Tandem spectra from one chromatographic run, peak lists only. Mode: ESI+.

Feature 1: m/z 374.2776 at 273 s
374.2779 9
356.2668 29
355.2639 100
337.2538 5
254.2035 5
245.1537 8
239.1794 9
213.1640 6
199.1486 5
145.1016 6

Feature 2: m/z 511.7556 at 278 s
501.2459 14
500.7499 58
500.6751 8
500.2449 100
491.7428 10
481.0818 10
425.0942 8
335.0267 6
293.0166 7
279.0411 7

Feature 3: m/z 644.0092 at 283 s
644.0089 100
642.3300 13
614.9860 10
541.2742 13
371.0009 11
348.0107 11
304.0258 12
223.1226 10
193.1076 10
164.1082 11

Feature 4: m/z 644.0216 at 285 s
641.0471 80
619.9470 78
601.9860 70
589.8989 70
548.3716 78
386.1570 78
356.4136 72
191.9563 70
175.1633 72
89.0585 100

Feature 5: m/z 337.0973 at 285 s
324.0550 72
307.1086 100
297.3215 85
290.0271 97
216.0430 95
175.1172 69
151.0944 69
120.0530 85
99.9884 85
80.0497 74

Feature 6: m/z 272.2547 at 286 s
255.2550 100
254.2491 92
237.9735 83
236.9340 56
212.2355 64
189.0098 94
162.9264 89
131.0567 56
103.0513 81
95.0845 78

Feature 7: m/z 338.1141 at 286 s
331.2413 62
330.9370 60
314.2141 62
303.1727 100
247.0842 60
245.0568 60
239.9367 72
218.9211 65
138.0805 57
130.0880 57

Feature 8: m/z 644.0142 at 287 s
644.0100 100
641.5027 8
602.9557 7
602.0222 11
485.8253 8
348.8374 7
264.9131 12
232.1393 7
117.0904 10
89.0601 11

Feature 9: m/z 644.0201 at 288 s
644.0142 100
640.9954 21
635.6448 11
618.0619 9
605.5492 9
594.5233 9
490.0385 9
371.8046 9
155.1514 14
88.0505 11

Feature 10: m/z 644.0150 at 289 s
644.0099 100
640.9951 21
635.0889 9
628.6912 10
622.4919 9
603.7394 12
472.8412 9
161.1119 15
146.0957 11
144.0766 9

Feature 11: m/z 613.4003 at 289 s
402.3453 12
401.3497 11
384.3283 18
383.3344 100
365.3182 17
360.1002 17
177.1279 16
169.1112 10
141.0181 15
124.0779 11

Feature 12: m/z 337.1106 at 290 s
329.1730 68
313.1970 63
311.8808 100
297.0993 58
285.0790 85
282.8494 73
257.1611 65
237.9621 70
218.9329 78
204.9673 68

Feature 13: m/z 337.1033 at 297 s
337.1049 100
322.2858 9
294.8957 8
283.1697 8
265.1226 9
256.1063 9
220.9038 10
181.0632 8
158.9245 8
136.9349 9

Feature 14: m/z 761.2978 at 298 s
761.2981 15
691.7021 8
476.1687 29
475.1708 93
300.1439 31
299.1397 100
297.1259 7
264.2772 7
240.1233 7
88.9486 6

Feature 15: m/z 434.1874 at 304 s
415.2103 25
369.1333 9
367.1467 15
300.1168 32
282.1427 22
135.0818 23
120.0881 13
119.0842 100
117.0681 9
107.0847 19

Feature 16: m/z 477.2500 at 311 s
467.2741 23
467.2090 8
450.2663 20
449.2575 100
432.2512 11
431.2449 30
413.2377 36
405.1617 8
396.2261 8
395.2249 11

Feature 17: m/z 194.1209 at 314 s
194.1192 100
176.9762 8
172.9942 6
140.0085 10
136.0464 10
135.0365 13
134.9985 5
97.9914 8
93.0324 5
74.9112 5

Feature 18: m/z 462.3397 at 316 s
462.3405 100
445.3451 8
444.3315 31
427.3254 9
426.3229 33
408.3178 8
396.3102 17
360.2934 5
306.2756 6
265.2690 6

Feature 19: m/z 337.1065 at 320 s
337.1016 100
335.3026 10
323.7460 7
276.1119 10
265.1420 13
255.0181 6
250.9549 8
246.9233 7
215.0313 11
208.1025 8

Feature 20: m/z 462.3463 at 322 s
462.3432 100
459.1251 5
446.3713 5
444.3303 36
427.3266 9
426.3196 30
409.3134 7
408.3114 7
396.3140 8
336.2906 5

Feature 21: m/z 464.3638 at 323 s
464.3614 17
462.3433 100
445.3389 12
444.3336 57
427.3239 20
426.3170 35
396.3094 16
282.2808 21
264.2656 18
125.0008 13

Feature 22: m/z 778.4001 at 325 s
778.3991 100
761.3928 17
760.3912 39
694.3508 14
532.3060 29
514.3024 16
314.2805 42
313.2760 77
206.1018 17
188.0926 17

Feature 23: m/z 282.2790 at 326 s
282.2811 100
264.2757 9
263.1474 13
231.8328 8
219.0455 7
129.0556 9
111.0954 6
109.1004 8
97.1013 6
95.0766 6

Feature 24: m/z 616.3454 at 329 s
616.3502 83
540.0074 49
455.9905 42
393.9744 36
331.9514 31
313.2742 100
304.0777 44
267.9424 29
248.9172 30
245.9350 47

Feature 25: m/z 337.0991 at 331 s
337.1006 100
335.1776 8
331.2929 7
331.2136 9
301.2364 7
294.0074 7
272.9503 7
262.8970 7
215.9923 8
178.8925 7

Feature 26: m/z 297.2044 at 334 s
297.2062 100
294.6986 8
289.0281 8
282.2758 26
274.9139 8
245.1065 7
236.2381 13
204.1110 18
176.9096 9
82.0665 9

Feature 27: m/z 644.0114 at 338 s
644.0148 100
642.3406 16
566.9214 11
488.1389 12
425.1090 11
340.3099 13
339.2891 45
304.0740 13
188.1029 12
165.1584 14

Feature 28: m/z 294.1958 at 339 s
294.1987 100
275.1545 27
259.0916 8
257.2122 9
212.1197 15
203.1110 14
183.1773 13
167.0207 11
149.0140 18
95.0868 8

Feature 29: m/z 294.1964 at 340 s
294.1970 100
276.1573 7
275.1532 45
257.1420 8
223.0490 18
212.1221 8
203.1129 33
149.0143 17
131.0006 16
121.0362 10

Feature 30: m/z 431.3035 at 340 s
431.3036 10
349.1913 7
303.2048 12
295.1998 10
295.1712 7
294.6953 72
294.1961 100
275.1499 30
223.0444 12
112.0254 8

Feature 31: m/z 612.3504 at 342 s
612.3525 14
598.3387 23
580.3258 21
532.3005 37
314.2769 17
313.2742 100
188.0922 63
152.0672 16
140.0712 19
122.0610 13

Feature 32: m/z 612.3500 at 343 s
598.3389 34
580.3265 24
532.3042 54
528.3124 12
514.2934 13
313.2750 100
188.0915 60
152.0715 20
140.0734 9
134.0624 8

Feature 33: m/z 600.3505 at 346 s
600.3530 59
582.3430 22
564.3311 29
517.3073 15
516.3082 100
220.0354 16
206.1016 15
188.0925 44
152.0701 14
122.0605 15

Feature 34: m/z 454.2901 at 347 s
432.7660 10
370.9806 10
370.2037 10
353.2007 11
353.1559 10
314.2768 14
313.2740 100
222.9409 9
104.1099 9
75.0455 10

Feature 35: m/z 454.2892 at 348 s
454.2910 16
426.3463 11
409.0309 8
335.1981 12
314.2779 15
313.2744 100
282.2839 12
256.0799 12
209.0415 8
190.0881 8

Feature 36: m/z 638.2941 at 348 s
624.3497 19
606.3423 15
558.3212 52
558.2700 17
476.2433 13
340.2872 22
339.2915 100
206.0986 15
188.0930 56
104.1039 14

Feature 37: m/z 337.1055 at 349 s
337.1063 100
328.1648 9
318.3104 14
313.0081 9
305.8814 9
301.1679 11
247.1805 8
228.9771 11
197.9894 10
84.9606 7

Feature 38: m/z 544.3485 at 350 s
542.3235 100
506.2684 14
505.3387 17
484.2529 16
455.4204 14
436.0082 14
185.0707 19
184.0715 96
181.0206 18
104.1066 71

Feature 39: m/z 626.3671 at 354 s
624.0317 40
623.3346 5
623.0318 100
559.0199 7
542.3195 6
541.0057 9
394.9758 6
267.9423 6
245.9396 9
188.0924 10

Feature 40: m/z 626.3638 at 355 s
626.3682 7
624.0344 37
623.0325 100
622.0220 5
542.3239 13
541.0075 6
287.9468 5
245.9351 9
206.1008 5
188.0924 14

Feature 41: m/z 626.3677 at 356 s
626.3680 11
624.0317 28
623.0325 100
622.0319 6
608.3582 4
559.0087 4
542.3218 12
541.0161 7
188.0920 9
122.0612 6

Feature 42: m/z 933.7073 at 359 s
637.4611 7
636.4599 28
635.4538 100
373.2232 7
356.2184 18
355.2159 80
338.2094 9
337.2050 48
319.1971 6
261.1035 6

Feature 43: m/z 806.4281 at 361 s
806.4223 100
788.4062 35
590.3444 25
561.3390 28
560.3325 78
542.3224 25
341.3071 64
230.1017 18
188.0906 20
171.0900 18

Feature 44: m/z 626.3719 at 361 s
626.3667 7
624.0361 26
623.0323 100
622.0317 5
590.3469 5
542.3290 10
541.0103 6
245.9380 6
220.0346 5
188.0927 9

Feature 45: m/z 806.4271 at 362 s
806.4323 93
788.4090 24
608.3611 20
560.3305 49
368.1604 19
350.1457 26
343.3135 17
342.3109 24
341.3051 100
152.0688 21

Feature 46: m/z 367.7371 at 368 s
321.1608 25
293.1654 26
286.1633 26
277.1549 83
275.1523 100
257.1426 39
228.9778 26
184.0742 45
162.9458 24
104.1058 24

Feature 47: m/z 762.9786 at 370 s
762.9821 95
518.3200 49
515.3094 16
477.4584 10
460.2512 13
459.2495 40
299.1352 10
240.1012 10
184.0739 37
104.1069 100

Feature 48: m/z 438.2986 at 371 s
438.3021 100
421.2841 6
420.2901 9
405.7412 10
364.2645 12
285.2976 9
284.2894 10
267.2920 15
266.2820 61
155.0188 6

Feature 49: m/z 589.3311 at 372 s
518.3232 14
496.3364 29
464.2229 22
459.2442 13
303.1691 46
301.1555 21
299.1418 100
184.0731 18
180.1029 41
104.1040 26

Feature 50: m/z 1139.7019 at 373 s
519.3374 6
518.3257 9
497.3425 27
496.3393 100
478.3325 8
478.2982 6
460.2600 10
459.2444 21
184.0718 24
104.1062 16

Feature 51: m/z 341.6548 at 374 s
332.6643 33
324.2873 14
323.6539 19
306.2812 29
282.2822 13
265.2737 19
264.2691 100
258.0111 24
136.9310 31
81.0710 15

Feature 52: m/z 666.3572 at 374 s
666.3644 100
539.3335 12
527.2878 12
506.2379 14
461.2647 15
398.8563 11
368.1000 10
326.0554 12
320.0463 11
228.0828 22

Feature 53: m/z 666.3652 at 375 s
666.3715 100
630.3558 13
461.2690 35
443.2393 15
365.2959 24
364.2865 43
341.3245 12
326.0587 13
228.0829 32
188.0936 15

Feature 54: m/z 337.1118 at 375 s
331.6777 44
277.1226 48
242.0442 46
184.0699 65
181.0825 42
154.9439 63
140.0118 67
123.0443 100
122.0345 48
82.9489 54

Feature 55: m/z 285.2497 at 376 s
285.2488 100
251.0339 4
230.2330 4
229.2206 6
211.2107 11
121.0282 3
109.1001 6
95.0862 6
86.0981 3
85.1031 6

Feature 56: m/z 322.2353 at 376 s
322.2362 100
303.1908 31
285.1800 10
223.0571 26
217.1322 90
149.0170 17
131.0049 21
121.0362 18
112.0303 44
95.0894 14

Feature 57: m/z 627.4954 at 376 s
473.8643 10
473.3616 15
326.2465 17
325.2430 100
323.2359 4
322.7370 13
322.2351 32
303.1944 3
217.1331 14
112.0310 5

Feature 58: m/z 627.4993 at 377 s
474.3668 4
473.8657 9
473.3630 15
326.2474 16
325.2451 100
323.2390 3
322.7384 13
322.2364 32
217.1341 13
112.0314 6

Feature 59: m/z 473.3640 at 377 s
342.7536 5
323.2410 11
322.7386 41
322.2363 100
303.1946 9
285.1788 3
223.0549 6
217.1345 16
149.0147 4
112.0305 9

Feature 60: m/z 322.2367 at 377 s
322.2365 100
303.1928 15
285.1798 5
223.0555 14
217.1348 79
167.0267 4
149.0144 8
131.0052 7
121.0351 6
112.0307 29

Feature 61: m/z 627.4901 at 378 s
624.0426 4
474.3605 4
473.3556 10
326.2427 17
325.2395 100
323.2603 4
322.7350 6
322.2314 18
223.0530 3
217.1305 5

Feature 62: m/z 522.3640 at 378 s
522.3635 93
520.3350 2
504.3584 9
460.2571 2
185.0801 6
184.0755 100
125.0007 6
105.1113 4
104.1081 33
86.0970 2

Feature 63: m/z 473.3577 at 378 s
377.2286 11
322.7350 56
322.2332 100
303.1934 17
285.1824 13
223.0564 13
217.1316 27
149.0172 9
112.0310 29
109.1008 15

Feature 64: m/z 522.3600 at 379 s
522.3593 100
505.3539 2
504.3474 5
339.2887 4
258.1088 2
185.0760 6
184.0749 77
125.0011 10
104.1073 24
86.0961 3

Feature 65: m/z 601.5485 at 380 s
285.2747 3
284.2709 18
283.2669 100
266.2584 4
265.2573 20
247.2444 8
171.1381 3
153.1293 3
149.1339 3
135.1178 3

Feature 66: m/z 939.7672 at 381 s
641.4930 8
640.4995 37
639.4963 100
375.2473 16
358.2391 8
357.2372 43
345.2431 7
340.2290 8
339.2259 38
321.2150 8

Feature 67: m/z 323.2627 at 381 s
323.2640 100
321.2507 5
321.2015 6
304.2000 8
303.1887 26
285.1805 7
283.2685 13
217.1314 9
149.0133 7
112.0312 7

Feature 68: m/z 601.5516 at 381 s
339.2989 6
303.2585 10
285.2461 8
284.2715 21
283.2694 100
266.2611 6
265.2576 24
247.2475 13
199.1675 4
153.1293 6

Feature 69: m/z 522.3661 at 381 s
522.3655 100
505.3567 3
504.3540 5
339.2919 4
258.1161 3
185.0805 5
184.0774 87
125.0023 8
104.1089 25
86.0971 3

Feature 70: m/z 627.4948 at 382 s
474.3615 2
473.8634 9
473.3603 15
327.2472 2
326.2460 20
325.2425 100
322.7361 10
322.2341 25
303.1903 4
217.1327 4

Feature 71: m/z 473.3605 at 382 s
473.3563 9
359.2219 7
331.2396 6
323.2367 10
322.7372 47
322.2352 100
303.1918 15
217.1324 8
149.0150 6
131.0051 7

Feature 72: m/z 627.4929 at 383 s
474.3606 3
473.8614 7
473.3575 14
327.2514 2
326.2451 18
325.2413 100
322.7356 11
322.2331 25
303.1934 4
217.1324 3

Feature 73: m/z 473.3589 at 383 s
473.3541 13
377.2265 4
323.2337 9
322.7362 41
322.2335 100
303.1903 11
285.1759 5
226.1361 4
217.1339 7
112.0306 6

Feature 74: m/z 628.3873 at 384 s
628.3872 7
610.3735 4
592.3722 4
544.3455 14
326.2399 18
325.2381 100
220.0355 4
188.0950 9
152.0697 3
122.0610 4

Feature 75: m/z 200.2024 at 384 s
200.2006 100
182.0612 7
172.9532 8
158.9609 7
140.0896 7
135.9475 7
131.0026 6
130.9460 7
123.1103 10
98.0996 8

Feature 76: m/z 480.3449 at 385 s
480.3470 100
341.3082 34
328.7388 7
303.1867 7
240.0968 11
184.0733 34
124.9977 9
117.0894 6
104.1053 28
86.0940 17

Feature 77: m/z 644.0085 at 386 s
644.0074 40
626.3601 47
608.3607 60
561.3379 21
560.3353 53
542.3209 24
342.3085 66
341.3067 100
206.1037 22
188.0924 92

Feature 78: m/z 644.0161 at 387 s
644.0073 24
626.3649 32
561.3330 18
560.3345 53
342.3214 16
341.3052 100
294.0789 16
189.0980 16
188.0929 53
170.0823 16

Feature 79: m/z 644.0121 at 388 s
644.0088 20
626.3649 15
608.3518 32
560.3310 28
542.3271 23
342.3083 24
341.3044 100
206.1013 22
188.0934 50
170.0828 13

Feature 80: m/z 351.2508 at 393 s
351.2502 100
349.2028 14
338.0202 7
312.0692 8
282.0537 8
256.2679 7
247.9321 8
189.1021 6
184.0716 8
118.9132 5

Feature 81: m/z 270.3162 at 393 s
270.3195 100
254.2489 6
242.9237 5
233.2289 8
151.1513 6
118.9225 7
85.0981 23

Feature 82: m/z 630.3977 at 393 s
630.3981 21
628.3812 72
610.3762 33
593.3694 18
592.3610 28
545.3440 37
544.3394 100
276.0652 23
188.0922 65
122.0610 36

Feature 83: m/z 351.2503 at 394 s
351.2491 100
348.0135 10
297.0708 13
223.1360 10
209.0439 10
184.0713 19
167.0310 11
147.0654 10
133.0942 10
90.9788 9

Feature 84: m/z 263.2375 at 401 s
263.2386 100
253.0828 13
245.2312 28
179.1800 10
175.1484 17
161.1379 12
122.1073 8
121.1034 13
95.0853 24
81.0682 15

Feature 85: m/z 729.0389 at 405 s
552.3992 4
551.9001 13
551.3969 14
378.2704 17
377.2670 100
375.2631 5
374.7603 16
374.2596 41
337.2066 9
131.0018 3

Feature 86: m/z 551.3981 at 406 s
393.2371 6
375.2623 18
374.7610 40
374.2586 100
355.2166 5
338.2065 8
337.2054 31
206.1271 13
184.0740 8
149.0151 7

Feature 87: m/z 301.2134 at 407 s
301.2108 100
293.1548 10
282.2784 8
246.0563 8
182.0293 7
181.1281 9
172.9499 9
151.1501 9
135.0819 8
116.9952 10

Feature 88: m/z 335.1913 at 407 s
333.1522 100
215.0492 56
215.0227 58
197.0596 71
189.0057 78
186.0225 62
174.9859 78
169.0168 75
149.0128 84
85.1001 60

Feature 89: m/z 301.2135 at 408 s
301.2153 100
283.2628 7
278.1810 6
244.1168 7
239.9098 5
213.1693 6
206.0838 5
136.9352 5
135.1140 5
125.0956 6

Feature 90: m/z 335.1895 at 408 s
333.3233 74
333.1795 100
333.1542 98
317.1902 79
265.0845 66
225.0435 77
167.0250 71
165.9670 55
163.0057 82
161.9707 61

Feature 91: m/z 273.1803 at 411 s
273.1813 100
264.0730 2
256.2785 5
231.2219 5
230.2156 12
153.0066 3
103.0719 5
96.0887 4
95.0853 2
82.0759 2

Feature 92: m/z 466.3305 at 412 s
466.3317 100
448.3349 12
448.3098 12
433.2846 11
345.2020 10
312.3306 11
295.3147 12
294.3165 24
268.9681 11
155.0090 13

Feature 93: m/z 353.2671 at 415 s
353.2675 100
331.3030 18
303.1938 7
295.1964 7
264.2660 8
231.1526 8
184.0728 7
125.1125 7
113.0244 7
80.9499 7

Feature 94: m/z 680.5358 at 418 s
677.4810 3
516.4041 3
515.8975 7
515.3991 12
354.2709 16
353.2675 100
350.7623 4
350.2585 13
231.1438 8
223.0477 3

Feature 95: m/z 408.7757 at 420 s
407.2726 31
359.2776 27
299.6713 100
295.7750 42
291.1646 64
289.9756 35
184.0737 72
167.0426 33
149.0240 25
104.1080 42

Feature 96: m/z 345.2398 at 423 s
345.2398 100
343.1634 2
338.3512 3
334.2659 2
331.2770 3
313.2703 4
252.0780 2
239.2314 8
239.2051 2

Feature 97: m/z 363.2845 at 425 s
363.2846 100
361.2744 15
357.2357 11
268.0618 7
263.1597 7
241.0474 7
231.1605 9
223.0222 7
116.0742 7
112.0285 8

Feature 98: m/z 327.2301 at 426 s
327.2278 100
325.2732 9
312.3228 9
307.2589 12
253.0933 8
189.1621 6
181.1581 9
167.1547 6
147.1130 12
126.0945 8

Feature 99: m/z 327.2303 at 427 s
327.2312 100
237.1486 8
226.1358 9
201.0446 11
179.1314 7
155.0634 9
151.1482 9
151.1122 6
98.1080 13
84.9565 7

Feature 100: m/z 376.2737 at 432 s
376.2764 100
352.1899 19
339.2234 33
335.1520 12
265.2546 23
223.0737 13
149.1292 11
112.0309 13
98.9860 13
97.1030 15

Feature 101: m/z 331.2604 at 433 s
313.2628 61
307.6743 67
289.2227 58
285.2216 58
262.1895 57
176.1490 63
173.1203 76
119.0874 100
107.0881 72
81.0695 67

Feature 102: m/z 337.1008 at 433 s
337.1041 100
335.3499 5
317.0240 5
278.1765 5
239.0618 4
189.0053 4
185.0310 6
180.0820 4
164.9938 4
149.0100 9

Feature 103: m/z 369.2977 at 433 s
369.2990 100
367.0874 9
341.2392 9
300.7201 13
269.1067 10
184.0742 9
160.1185 10
124.1137 11
119.0849 9
109.1032 9

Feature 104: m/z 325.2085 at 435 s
309.2073 52
304.7546 62
287.1058 58
259.1640 66
249.1800 52
233.1596 46
227.9974 52
135.1140 60
97.1014 100
85.0994 52

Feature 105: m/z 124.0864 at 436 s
124.0858 100
124.0378 6
123.0936 20
122.9770 10

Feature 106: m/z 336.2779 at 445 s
317.1101 54
245.2352 60
207.1470 56
200.8734 63
196.1392 54
192.0281 52
187.1317 100
121.0170 54
80.9403 58
75.0397 63

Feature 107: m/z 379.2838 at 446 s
379.2830 100
357.1825 6
350.3070 10
235.2011 6
226.0796 11
226.0193 7
215.1365 6
184.0754 7
152.0571 6
112.0887 5

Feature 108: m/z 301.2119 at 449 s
301.2117 100
277.2710 6
276.2607 6
259.2535 8
258.2494 19
257.2429 4
240.2427 7
110.1036 3
109.0982 3
103.0786 3

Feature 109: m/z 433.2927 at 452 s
433.2943 100
431.3456 9
409.2774 5
377.2372 7
365.3033 12
282.1580 5
231.1410 5
167.0917 10
166.0892 6
120.0816 8

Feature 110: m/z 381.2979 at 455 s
381.2984 100
379.2800 7
359.1917 7
357.1973 20
339.1842 12
338.3386 10
203.0195 11
193.0531 5
189.0055 5
174.9969 9

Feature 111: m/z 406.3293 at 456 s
406.3286 100
380.2497 4
360.3259 21
356.3070 7
339.2154 16
293.9902 5
293.1321 6
287.1454 5
264.2688 7
184.0711 9

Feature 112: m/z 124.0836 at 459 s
124.0869 100
124.0314 3
123.0906 15
123.0529 3

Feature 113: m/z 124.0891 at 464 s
124.0852 100
123.0926 10

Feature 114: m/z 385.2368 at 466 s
385.2359 100
383.2779 8
338.3404 9
323.1591 8
312.8431 6
293.2946 23
258.9018 6
220.2043 6
151.1495 9
107.9701 8

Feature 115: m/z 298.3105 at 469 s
298.3121 100
296.2956 8
257.2435 3
256.2602 15
252.8780 5
184.8893 4
172.9196 3
130.1222 3
123.1184 3
90.9736 4

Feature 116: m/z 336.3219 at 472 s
334.2704 37
324.1299 53
319.2862 57
296.2728 37
200.8545 38
193.1928 42
174.9849 42
145.1000 48
97.0638 40
81.0697 100

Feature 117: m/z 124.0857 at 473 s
124.0875 100
116.9730 10
107.0583 6
95.0609 4

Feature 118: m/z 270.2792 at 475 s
270.2827 100
193.1115 6
189.1125 7
184.8848 10
177.1978 7
167.1895 11
109.1009 7
97.1024 7
85.0658 7
80.9442 7

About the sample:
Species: Homo sapiens
Mass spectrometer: impact
Method: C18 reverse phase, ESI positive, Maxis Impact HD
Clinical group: healthy
Material: feces
Extract: ethanol-water (9:1)
Time: day 6
Dataset: Malawi Legume Study
Keywords: Stool, metabolomics
MassIVE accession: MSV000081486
